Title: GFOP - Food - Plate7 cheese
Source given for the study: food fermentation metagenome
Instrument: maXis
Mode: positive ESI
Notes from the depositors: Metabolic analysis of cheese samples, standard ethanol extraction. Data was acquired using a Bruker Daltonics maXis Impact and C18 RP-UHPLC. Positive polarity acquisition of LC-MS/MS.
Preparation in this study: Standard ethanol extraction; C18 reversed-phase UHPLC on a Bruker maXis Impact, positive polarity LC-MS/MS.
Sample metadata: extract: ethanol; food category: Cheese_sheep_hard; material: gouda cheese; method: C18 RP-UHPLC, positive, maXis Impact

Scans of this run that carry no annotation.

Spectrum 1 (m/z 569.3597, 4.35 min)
strong (>30%): 473.271 376.219 229.152 228.132 200.137
medium (5-30%): 474.274 377.223 360.188 342.233 342.178 341.215 279.167 245.126 230.155 217.131 201.140 197.126 169.132 126.054 120.079 70.065
weak (<5%): 294.178 282.178 195.111 183.110 155.116 98.059 86.096

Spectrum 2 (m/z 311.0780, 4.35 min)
strong (>30%): 156.075 156.009 108.043
medium (5-30%): 311.077 245.101 218.020 173.057 157.077 155.067 154.059 92.049
weak (<5%): 246.101 236.029 230.077 158.005 157.013 141.052 127.048 125.057 120.055 110.058 109.047 93.055

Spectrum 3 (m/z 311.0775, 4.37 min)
strong (>30%): 156.075 156.009 108.044
medium (5-30%): 311.077 245.100 218.021 173.056 157.078 155.067 154.059 92.049
weak (<5%): 246.102 236.031 230.077 158.006 157.013 141.051 140.045 127.049 126.063 125.057 120.054 110.059 109.046 93.053

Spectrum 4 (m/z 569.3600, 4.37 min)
strong (>30%): 473.271 376.219 229.152 228.132 200.137 169.132
medium (5-30%): 474.273 377.222 360.188 342.233 342.178 341.215 279.167 245.126 230.155 217.131 201.141 197.126 195.110 183.112 155.116 126.054 120.079 70.066
weak (<5%): 441.244 294.177 98.059 86.096

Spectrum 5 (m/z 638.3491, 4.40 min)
strong (>30%): 263.136
medium (5-30%): 427.201 426.198 264.139 261.120 213.158 185.164 136.074
weak (<5%): 638.341 602.009 473.274 428.202 388.188 377.224 376.218 265.140 233.125 226.153 214.160 186.161 166.085 137.078 129.101 120.077 86.096 70.064

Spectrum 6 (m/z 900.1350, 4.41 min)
strong (>30%): 900.137 405.211 277.151 249.158 217.117 136.075
medium (5-30%): 898.548 808.085 807.756 802.080 801.757 698.389 464.247 462.227 436.253 365.175 337.186 318.162 296.193 292.127 266.113 254.147 250.163 197.126 186.084 181.097 101.070 86.097

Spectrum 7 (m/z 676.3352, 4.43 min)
strong (>30%): 263.136
medium (5-30%): 676.335 633.329 588.297 389.215 376.165 326.168 264.140 245.125 229.098 226.153 217.131 209.090 201.104 181.096 166.085 129.101 120.079 104.052 70.066
weak (<5%): 585.337 392.180 377.169 373.223 358.154 227.155 197.127 169.131

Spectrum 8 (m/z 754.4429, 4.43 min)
strong (>30%): 360.189 296.194
medium (5-30%): 754.445 492.315 395.262 367.268 361.191 297.198 263.137 197.127 169.132
weak (<5%): 493.317 464.317 460.259 459.254 396.265 393.245 368.269 362.193 294.179 264.140 198.131 195.112

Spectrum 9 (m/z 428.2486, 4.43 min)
strong (>30%): 397.243 298.174 296.194 263.136 199.107 197.129 171.111 169.131
medium (5-30%): 398.239 395.264 393.245 379.219 369.246 360.191 352.230 299.177 297.196 280.163 225.155 209.129 200.107 199.144 181.098 155.080 153.105 120.079 72.081 70.065

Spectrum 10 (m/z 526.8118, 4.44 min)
strong (>30%): 410.248 405.225 404.722 391.226 390.728 356.199 342.702 342.204 183.148 155.079 70.066
medium (5-30%): 467.267 447.268 439.274 427.272 391.729 314.192 313.688 283.163 269.169 254.152 245.182 240.157 217.132 211.143 184.150 132.099 127.085

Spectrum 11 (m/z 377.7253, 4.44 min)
strong (>30%): 296.193 197.127 169.132
medium (5-30%): 367.260 297.199 294.180 263.138 198.130 184.137 171.149 170.135 70.066

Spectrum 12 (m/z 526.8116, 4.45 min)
strong (>30%): 467.270 410.249 405.227 404.726 391.227 390.725 356.196 342.701 342.236 342.196 240.157 211.145 183.147 155.081 133.084 127.086 70.066
medium (5-30%): 439.277 411.252 331.184 327.691 314.195 313.690 254.144 245.186 177.111 132.099 89.060

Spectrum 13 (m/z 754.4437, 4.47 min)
strong (>30%): 360.189 296.194
medium (5-30%): 754.440 492.311 459.258 395.264 367.268 361.194 297.198 263.137 230.113 197.127 169.132
weak (<5%): 624.869 613.321 493.317 460.250 396.261 393.244 365.254 362.193 354.218 298.202 294.180 264.140 229.153 195.114 86.095

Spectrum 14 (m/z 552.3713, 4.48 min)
strong (>30%): 229.153 211.143 183.148
medium (5-30%): 552.374 342.235 324.224 230.156 212.145
weak (<5%): 439.291 421.273 343.238 325.225 308.201 307.219 306.216 296.232 278.219 231.160 184.150 155.153 133.087 126.054 98.061 86.097 70.066

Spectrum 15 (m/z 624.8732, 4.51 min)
strong (>30%): 622.025
medium (5-30%): 623.028 540.003 169.133
weak (<5%): 624.873 558.014 541.008 477.987 475.992 455.985 415.971 413.975 393.969 331.952 229.153 197.127

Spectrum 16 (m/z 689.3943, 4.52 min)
strong (>30%): 229.154 209.091
medium (5-30%): 689.393 686.395 683.391 496.273 478.264 441.761 439.252 437.202 421.245 410.251 393.247 338.136 326.169 310.212 308.159 281.164 280.164 230.158 227.101 199.107 197.127 185.164 181.096 169.132 86.095
weak (<5%): 409.208

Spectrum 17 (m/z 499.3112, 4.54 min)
strong (>30%): 327.688 313.691 313.196 265.165 256.176 240.157 239.149 231.170 183.148 86.097
medium (5-30%): 413.224 410.250 393.227 328.192 314.192 296.169 279.162 274.153 242.119 217.131 211.144 192.134 185.165 184.152 155.080 127.086 118.085 70.067

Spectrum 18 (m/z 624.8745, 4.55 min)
strong (>30%): 622.026
medium (5-30%): 623.029 540.003
weak (<5%): 558.014 541.008 477.986 475.990 455.985 415.970 413.974 393.969

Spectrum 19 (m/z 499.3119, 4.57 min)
strong (>30%): 327.689 314.193 313.690 313.195 265.165 256.179 239.150 231.171 229.154 183.149 86.097
medium (5-30%): 413.232 341.198 340.160 328.197 302.145 296.165 279.157 274.155 257.181 242.120 240.155 217.132 208.129 185.101 155.080 118.085 70.064

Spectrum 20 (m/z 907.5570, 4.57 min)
strong (>30%): 907.558 679.412 566.328 453.244
medium (5-30%): 681.418 680.415 662.386 651.418 567.330 549.300 539.336 538.333 454.247 425.249 340.160 229.154 226.119
weak (<5%): 663.388 652.420 568.334 521.306 469.275 436.218 356.191 342.236 341.216 339.201 211.144

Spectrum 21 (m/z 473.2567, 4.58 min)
strong (>30%): 473.255 417.217 416.715 360.174
medium (5-30%): 464.742 463.187 449.207 418.709 417.718 407.711 368.187 360.675 359.681 359.184 352.157 345.684 345.187 342.654 336.125 302.147 255.105 246.099 243.143 241.109 232.107 229.153 226.116 86.099

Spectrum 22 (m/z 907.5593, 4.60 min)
strong (>30%): 907.560 679.412 566.328 453.244
medium (5-30%): 681.416 680.416 662.387 651.417 567.331 549.304 539.335 538.334 454.247 425.251 340.160 339.202 229.153 226.118
weak (<5%): 663.388 652.419 634.392 521.308 436.220 356.193 342.235 341.219 211.144 183.149

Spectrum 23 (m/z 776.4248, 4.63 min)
strong (>30%): 583.323 245.113
medium (5-30%): 726.421 725.419 708.405 707.407 626.348 584.326 555.330 455.264 397.241 395.264 355.168 342.181 331.161 296.199 246.116 230.113 197.128 169.133
weak (<5%): 682.399 527.281 496.315 486.274 427.271 298.175 148.058 70.066

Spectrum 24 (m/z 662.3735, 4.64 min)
strong (>30%): 245.113
medium (5-30%): 622.029 584.326 583.325 497.313 496.312 472.291 455.265 427.272 397.244 355.162 342.183 298.176 296.195 246.117 209.091 199.108 197.128 148.058 86.097 70.067
weak (<5%): 593.365 468.319 398.247 369.253 297.187 217.133 101.070

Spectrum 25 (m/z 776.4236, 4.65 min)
strong (>30%): 583.321 245.114
medium (5-30%): 726.421 725.416 708.419 707.407 626.352 608.339 584.336 555.324 527.279 496.316 486.276 472.292 455.267 427.256 397.251 395.267 367.275 355.161 342.181 331.161 298.177 296.197 246.117 230.114 197.129 120.080

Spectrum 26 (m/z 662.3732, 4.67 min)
strong (>30%): 622.029 397.245 245.113
medium (5-30%): 593.380 583.324 497.312 496.314 468.318 455.263 356.140 355.157 345.714 342.179 340.181 298.176 297.188 296.201 246.121 245.080 217.136 197.128 169.135 136.075 133.087 129.103 120.082 101.074 89.061

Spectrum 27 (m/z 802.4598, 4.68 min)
strong (>30%): 471.329 331.162 296.195 230.114 197.129
medium (5-30%): 726.417 725.420 626.354 583.323 528.242 472.335 455.258 397.244 395.263 367.269 342.186 340.185 332.165 325.223 298.177 263.138 227.102 226.152 199.106 195.076 169.135 129.103 70.066

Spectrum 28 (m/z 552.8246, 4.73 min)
strong (>30%): 221.091 193.097 136.076
medium (5-30%): 529.349 515.372 514.368 401.287 384.260 372.195 371.193 353.183 334.178 288.202 271.176 258.110 253.168 249.161 243.133 240.099 215.140 214.155 199.181 194.099 175.117 137.077 86.097
weak (<5%): 402.292 242.150

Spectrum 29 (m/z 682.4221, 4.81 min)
strong (>30%): 567.843 567.342 511.800 511.303 510.798 461.270 441.305 404.724 231.170 213.158 211.142 185.164 183.149 169.132 86.097
medium (5-30%): 682.414 623.886 622.021 553.350 517.806 462.273 461.768 448.274 447.268 324.227 270.180 197.129 70.066

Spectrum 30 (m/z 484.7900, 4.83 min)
strong (>30%): 397.241 298.174 296.195 197.127
medium (5-30%): 478.297 473.273 468.312 398.244 396.260 395.261 379.229 369.244 342.176 299.177 297.191 280.165 279.165 245.126 217.130 199.139 199.105 195.111 171.111 169.132 132.101 120.079 86.096 70.065

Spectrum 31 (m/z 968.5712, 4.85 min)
strong (>30%): 968.571 496.308 473.271
medium (5-30%): 572.339 497.312 474.274 468.314 397.241 298.173
weak (<5%): 594.362 593.359 573.341 498.313 478.298 475.278 469.316 398.243 395.261 379.229 376.219 369.246 342.177 299.177 296.193 279.169 199.106 197.127 169.132

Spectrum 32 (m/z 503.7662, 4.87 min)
strong (>30%): 481.752 425.712 425.212 351.677
medium (5-30%): 503.767 482.753 482.256 474.772 453.242 447.223 426.216 403.213 402.712 402.210 396.707 352.675 352.180 342.672 328.675 323.166 303.152 280.145 120.080
weak (<5%): 459.253 373.699 364.689 334.153 323.668

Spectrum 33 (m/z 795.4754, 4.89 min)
strong (>30%): 795.475 441.308 393.250 326.171 280.166 231.171 227.103 211.144 209.092 199.108 183.149
medium (5-30%): 737.439 736.934 680.895 680.393 614.843 566.322 496.275 478.267 439.256 421.246 324.230 308.160 197.129 181.098 169.132 86.098 70.066

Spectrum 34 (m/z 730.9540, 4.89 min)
strong (>30%): 730.953 197.129 169.133
medium (5-30%): 673.419 672.917 672.417 616.872 616.374 615.873 601.877 560.336 559.832 559.329 511.808 511.307 510.806 496.810 461.772 441.305 367.235 310.215 231.169 211.145 198.132 183.150 170.137 86.097 70.066

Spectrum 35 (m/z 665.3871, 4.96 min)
strong (>30%): 622.028
medium (5-30%): 623.035 534.254 405.215 258.104 249.163 231.171 197.132 169.132 136.077
weak (<5%): 624.029 539.973 535.265 510.800 421.168 410.254 393.247 338.148 292.129 277.157 230.112 229.156 211.145 183.146 101.072 86.099 70.064

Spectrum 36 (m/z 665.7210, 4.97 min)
strong (>30%): 622.029
medium (5-30%): 623.032 540.011 534.252 510.807 421.167 406.216 405.213 355.162 292.128 277.155 258.109 249.160 231.170 230.117 197.129 183.147 169.135 137.081 136.076 101.072 86.095
weak (<5%): 654.372 616.357 535.262 241.082 240.097 232.175

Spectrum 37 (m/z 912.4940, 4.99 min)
strong (>30%): 909.979 909.480 331.161 230.114
medium (5-30%): 910.978 910.489 745.394 744.398 726.426 725.423 626.356 613.338 527.283 489.235 397.246 395.264 340.187 332.163 298.181 296.196 292.131 287.136 229.153 227.103 205.097 197.128 169.134 119.082

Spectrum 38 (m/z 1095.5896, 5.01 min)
strong (>30%): 1095.592 801.433 688.351
medium (5-30%): 915.518 914.518 886.527 803.432 802.440 783.479 773.439 689.350 671.394 670.393 660.357 557.310 542.283 541.280 513.285 471.245 470.244 460.254 410.242 347.174 342.184 339.203 229.099
weak (<5%): 573.340 558.312

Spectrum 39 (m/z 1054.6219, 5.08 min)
strong (>30%): 1054.620 647.341
medium (5-30%): 996.084 995.578 956.547 941.540 939.540 939.039 843.467 731.453 730.953 648.345 619.347 534.256 518.298 441.309 421.172 407.267 405.214 390.241 292.130 258.109 231.171 227.175 211.144 199.180 183.148 136.076

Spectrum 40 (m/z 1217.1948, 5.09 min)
strong (>30%): 1217.199 1152.697 1151.699 1135.961 1135.626 1135.292 1134.962 1094.672 1092.282 1049.615 995.899 995.568 995.238 994.903 957.885 957.541 957.209 920.181 919.847 871.157 870.826 786.977 731.957 731.457 730.952 441.309 231.172 226.155

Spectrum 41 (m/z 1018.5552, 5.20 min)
strong (>30%): 930.469 929.466 720.331 719.331 673.340 533.308 465.237 409.198 408.695 397.165 391.173 360.669 360.169 323.171 269.106 231.171 183.149 136.075 120.081
medium (5-30%): 931.470 526.274 505.313 465.738 451.237 395.228 296.156 226.155 226.119

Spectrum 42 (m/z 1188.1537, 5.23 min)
strong (>30%): 1151.697 930.468 929.464 801.905 801.401 731.457 730.954 728.370 727.869 719.329 662.352 533.309 465.237 441.309 409.196 408.693 397.168 395.230 360.170 323.173 296.161 269.106
medium (5-30%): 1152.699 802.405 673.338 391.173 226.156 183.150

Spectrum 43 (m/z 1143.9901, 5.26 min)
strong (>30%): 229.154
medium (5-30%): 1076.576 1027.556 970.013 864.465 795.481 794.478 766.424 731.460 730.950 718.898 718.409 661.871 588.331 567.333 566.325 463.258 453.243 421.176 342.242 340.158 312.166 300.189 230.157 226.119 201.123 183.150 136.073

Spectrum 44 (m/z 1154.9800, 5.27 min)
strong (>30%): 1154.981 1152.698 1151.696 1094.672 1002.016 1001.517 1001.015 798.393 791.437 790.933 735.396 734.892 734.391 731.454 730.954 678.352 677.848 604.818 604.318 519.264 441.309 421.172 292.130 231.171
medium (5-30%): 916.469 731.956 649.340 592.797

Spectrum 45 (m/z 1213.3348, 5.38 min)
strong (>30%): 861.445 727.906 727.400 726.903 698.387
medium (5-30%): 1151.696 1116.551 1115.541 862.444 730.954 728.402 599.325 583.242 566.321 558.280 541.296 533.308 501.733 453.244 453.210 441.310 440.253 323.169 226.119 211.146 197.129 183.151 169.134

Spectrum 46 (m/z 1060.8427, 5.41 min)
strong (>30%): 727.903 727.402 726.900 541.301
medium (5-30%): 1048.639 936.559 935.557 875.466 871.464 870.467 869.957 836.485 751.373 738.899 728.393 613.337 583.322 566.335 542.300 453.249 340.161 296.196 263.136 244.162 226.118 197.133 183.150 169.130

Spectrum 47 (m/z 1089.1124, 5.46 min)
strong (>30%): 727.402 726.900 340.160
medium (5-30%): 989.541 988.547 935.560 927.504 927.015 926.505 870.475 737.421 728.396 727.900 583.330 566.330 541.297 523.288 453.254 440.251 244.167 213.158 211.146 197.130 183.151 169.133 136.076 120.082 101.073

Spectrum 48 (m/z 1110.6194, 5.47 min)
strong (>30%): 727.901 727.402 726.899 340.163 300.192 244.164
medium (5-30%): 1075.578 971.533 936.563 935.555 871.472 870.463 776.441 728.391 613.331 583.327 566.325 541.295 463.255 453.244 425.255 412.214 395.265 296.197 226.159 226.114 201.127 197.129

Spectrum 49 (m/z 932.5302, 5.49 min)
strong (>30%): 915.521 914.522 668.353 667.844 541.281 441.304 292.130 258.108 231.170 197.128 169.133 136.077
medium (5-30%): 801.442 783.480 731.455 730.951 688.349 668.846 615.870 603.322 421.173 410.243 339.207 310.214 211.144 183.148 120.082 86.097

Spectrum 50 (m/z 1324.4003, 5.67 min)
strong (>30%): 1071.557 583.325 489.238
medium (5-30%): 1253.693 1073.558 1072.562 1038.911 988.562 935.553 731.454 730.957 617.300 584.328 566.333 541.301 533.308 491.236 490.244 455.269 441.304 440.249 395.265 340.185 312.192 263.145 227.103 211.147 197.130

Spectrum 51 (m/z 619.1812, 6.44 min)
strong (>30%): 558.017 540.006 477.990
medium (5-30%): 541.007 475.994 455.986 415.972 413.978 393.972 351.961 331.954
weak (<5%): 559.019 495.995 478.987 457.983 416.962 395.967 373.965 371.970 353.954 333.949 329.955 311.948 309.950 291.939 290.924 289.942 269.936
